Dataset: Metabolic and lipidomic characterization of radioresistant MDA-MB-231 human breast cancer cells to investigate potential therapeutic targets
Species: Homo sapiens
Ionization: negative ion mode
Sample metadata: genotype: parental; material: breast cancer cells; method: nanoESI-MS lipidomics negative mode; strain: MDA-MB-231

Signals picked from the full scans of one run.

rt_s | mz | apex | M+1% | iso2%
31 | 533.1 | 3.3e3 | - | -
31 | 719.8 | 3.3e3 | - | -
31 | 837.5 | 3.0e3 | - | -
31 | 873.5 | 2.2e3 | - | -
31 | 622.8 | 2.2e3 | - | -
31 | 820.2 | 2.2e3 | - | -
31 | 594.9 | 5.0e3 | - | -
31 | 809.0 | 3.9e3 | - | -
31 | 750.5 | 2.8e3 | - | -
31 | 1065.2 | 2.6e3 | 100 | -
31 | 1063.0 | 2.6e3 | - | -
31 | 635.2 | 2.5e3 | - | -
31 | 777.5 | 2.4e3 | - | -
31 | 1091.2 | 2.0e3 | - | -
32 | 864.6 | 3.8e3 | - | -
32 | 806.8 | 3.6e3 | - | -
32 | 508.2 | 2.6e3 | - | -
32 | 766.5 | 2.4e3 | - | -
32 | 758.2 | 4.9e3 | - | -
32 | 567.2 | 4.2e3 | - | -
32 | 550.1 | 4.1e3 | - | -
32 | 606.2 | 2.8e3 | - | -
32 | 1014.6 | 2.8e3 | - | -
32 | 1112.9 | 2.2e3 | - | -
32 | 1043.7 | 2.2e3 | - | -
32 | 860.6 | 2.1e3 | - | -
32 | 560.6 | 5.0e3 | - | -
32 | 606.9 | 4.7e3 | - | -
32 | 599.7 | 2.7e3 | - | -
32 | 623.2 | 2.7e3 | - | -
32 | 838.5 | 2.5e3 | - | -
32 | 764.7 | 2.2e3 | - | -
32 | 861.5 | 3.9e3 | - | -
32 | 792.6 | 2.9e3 | - | -
32 | 1037.5 | 2.3e3 | - | -
32 | 777.5 | 2.1e3 | - | -
32 | 774.7 | 2.0e3 | - | -
32 | 578.9 | 3.8e3 | - | -
32 | 577.4 | 3.6e3 | - | -
32 | 913.6 | 2.4e3 | - | -
32 | 812.5 | 2.3e3 | - | -
32 | 890.6 | 2.2e3 | - | -
32 | 814.4 | 2.0e3 | - | -
32 | 534.5 | 4.3e3 | - | -
32 | 580.3 | 4.1e3 | - | -
32 | 883.5 | 2.6e3 | - | -
32 | 632.5 | 2.6e3 | - | -
32 | 721.6 | 2.5e3 | - | -
32 | 1096.4 | 2.2e3 | - | -
32 | 1060.0 | 2.2e3 | - | -
32 | 883.2 | 2.2e3 | - | -
32 | 1031.3 | 2.0e3 | - | -
32 | 590.7 | 2.0e3 | - | -
33 | 612.1 | 5.3e3 | - | -
33 | 582.1 | 4.7e3 | - | -
33 | 757.9 | 4.5e3 | - | -
33 | 863.8 | 4.0e3 | - | -
33 | 639.9 | 3.2e3 | - | -
33 | 626.1 | 2.9e3 | - | -
33 | 804.5 | 2.8e3 | - | -
33 | 1042.5 | 2.4e3 | - | -
33 | 548.1 | 2.2e3 | - | -
33 | 612.9 | 4.6e3 | - | -
33 | 809.4 | 3.9e3 | - | -
33 | 640.2 | 3.2e3 | - | -
33 | 806.2 | 2.4e3 | - | -
33 | 840.3 | 2.1e3 | 60 | -
33 | 1097.2 | 2.0e3 | - | -
33 | 567.8 | 4.0e3 | - | -
33 | 551.0 | 3.7e3 | - | -
33 | 783.6 | 3.1e3 | - | -
33 | 642.0 | 2.8e3 | 53 | -
33 | 746.5 | 2.7e3 | - | -
33 | 783.3 | 2.4e3 | - | -
33 | 811.5 | 2.2e3 | - | -
33 | 872.6 | 2.1e3 | - | -
33 | 607.9 | 5.3e3 | - | -
33 | 589.1 | 4.5e3 | - | -
33 | 1012.6 | 2.8e3 | - | -
33 | 630.9 | 2.6e3 | - | -
33 | 624.3 | 2.5e3 | - | -
33 | 639.0 | 2.2e3 | - | -
33 | 1087.8 | 2.1e3 | - | -
33 | 637.1 | 2.1e3 | - | -
33 | 590.1 | 4.5e3 | - | -
33 | 864.6 | 3.0e3 | 82 | -
33 | 643.2 | 2.3e3 | - | -
33 | 744.6 | 2.2e3 | - | -
33 | 1088.1 | 2.2e3 | 67 | -
33 | 553.1 | 2.1e3 | - | -
33 | 784.1 | 3.8e3 | - | -
33 | 1066.9 | 3.4e3 | 78 | -
33 | 766.5 | 2.9e3 | - | -
33 | 557.7 | 2.9e3 | - | -
33 | 832.4 | 2.8e3 | - | -
33 | 548.2 | 2.7e3 | - | -
33 | 884.5 | 2.5e3 | - | -
33 | 601.1 | 2.0e3 | - | -
33 | 511.0 | 5.0e3 | - | -
33 | 567.1 | 4.2e3 | - | -
33 | 576.0 | 3.7e3 | - | -
33 | 618.1 | 3.2e3 | - | -
33 | 1064.7 | 2.6e3 | - | -
33 | 1058.6 | 2.5e3 | - | -
33 | 887.1 | 2.4e3 | - | -
33 | 837.2 | 2.2e3 | - | -
33 | 773.6 | 2.1e3 | - | -
33 | 638.1 | 2.1e3 | - | -
33 | 538.3 | 5.5e3 | - | -
33 | 559.4 | 4.5e3 | - | -
33 | 732.4 | 2.7e3 | 58 | -
33 | 1066.6 | 2.5e3 | - | -
33 | 1061.0 | 2.4e3 | 96 | -
33 | 633.7 | 2.3e3 | - | -
33 | 621.0 | 2.2e3 | - | -
33 | 620.1 | 2.2e3 | - | -
34 | 592.2 | 5.1e3 | - | -
34 | 1066.3 | 3.1e3 | - | -
34 | 775.6 | 3.0e3 | - | -
34 | 549.3 | 2.6e3 | - | -
34 | 1090.8 | 2.1e3 | - | -
34 | 836.5 | 4.5e3 | - | -
34 | 550.3 | 4.2e3 | - | -
34 | 557.2 | 3.7e3 | - | -
34 | 791.4 | 2.7e3 | - | -
34 | 634.5 | 2.3e3 | - | -
34 | 812.8 | 2.2e3 | - | -
34 | 911.6 | 2.2e3 | - | -
34 | 861.6 | 4.3e3 | - | -
34 | 599.9 | 3.2e3 | - | -
34 | 606.2 | 3.0e3 | - | -
34 | 630.1 | 2.8e3 | - | -
34 | 484.3 | 2.5e3 | - | -
34 | 597.8 | 2.5e3 | - | -
34 | 484.2 | 2.4e3 | - | -
34 | 1041.9 | 2.3e3 | - | -
34 | 540.5 | 2.1e3 | - | -
34 | 716.7 | 2.0e3 | - | -
34 | 578.0 | 5.4e3 | - | -
34 | 508.6 | 3.2e3 | - | -
34 | 642.0 | 2.8e3 | - | -
34 | 595.8 | 2.6e3 | - | -
34 | 1042.4 | 2.3e3 | 77 | -
34 | 404.2 | 2.2e3 | - | -
34 | 622.0 | 2.2e3 | - | -
34 | 773.8 | 2.1e3 | - | -
34 | 534.2 | 3.6e3 | - | -
34 | 598.8 | 2.9e3 | - | -
34 | 634.0 | 2.7e3 | - | -
34 | 630.7 | 2.6e3 | - | -
34 | 1012.6 | 2.5e3 | 64 | -
34 | 858.7 | 2.3e3 | 75 | -
34 | 532.9 | 2.3e3 | - | -
34 | 623.0 | 2.0e3 | - | -
34 | 538.2 | 4.8e3 | - | -
34 | 607.8 | 3.9e3 | - | -
34 | 810.5 | 3.7e3 | - | -
34 | 623.8 | 3.0e3 | - | -
34 | 551.8 | 2.7e3 | - | -
34 | 628.2 | 2.7e3 | - | -
34 | 1062.6 | 2.5e3 | - | -
34 | 549.7 | 2.4e3 | - | -
34 | 763.5 | 2.2e3 | - | -
34 | 821.6 | 2.0e3 | - | -
34 | 617.0 | 4.5e3 | - | -
34 | 550.0 | 3.9e3 | - | -
34 | 1067.7 | 3.8e3 | - | -
34 | 577.2 | 3.4e3 | - | -
34 | 639.3 | 2.4e3 | - | -
34 | 837.6 | 3.5e3 | - | -
34 | 775.6 | 3.0e3 | - | -
35 | 611.6 | 4.3e3 | - | -
35 | 560.2 | 3.9e3 | - | -
35 | 511.0 | 3.9e3 | - | -
35 | 805.5 | 3.4e3 | - | -
35 | 1059.7 | 2.6e3 | 79 | -
35 | 1069.1 | 2.3e3 | - | -
35 | 628.2 | 2.1e3 | - | -
35 | 607.2 | 5.0e3 | - | -
35 | 819.5 | 3.8e3 | 59 | -
35 | 833.5 | 3.5e3 | - | -
35 | 1092.8 | 2.2e3 | - | -
35 | 790.6 | 4.5e3 | - | -
35 | 575.8 | 4.1e3 | - | -
35 | 616.8 | 3.5e3 | - | -
35 | 1040.6 | 2.7e3 | - | -
35 | 579.5 | 2.6e3 | - | -
35 | 836.9 | 2.6e3 | - | -
35 | 811.7 | 2.5e3 | - | -
35 | 764.4 | 2.3e3 | - | -
35 | 625.3 | 2.3e3 | - | -
35 | 648.2 | 2.2e3 | - | -
35 | 719.6 | 3.6e3 | - | -
35 | 831.5 | 3.2e3 | - | -
35 | 804.4 | 2.5e3 | - | -
35 | 840.4 | 2.1e3 | - | -
35 | 609.7 | 3.6e3 | - | -
35 | 630.5 | 2.4e3 | - | -
35 | 873.6 | 2.0e3 | - | -
35 | 806.4 | 3.5e3 | - | -
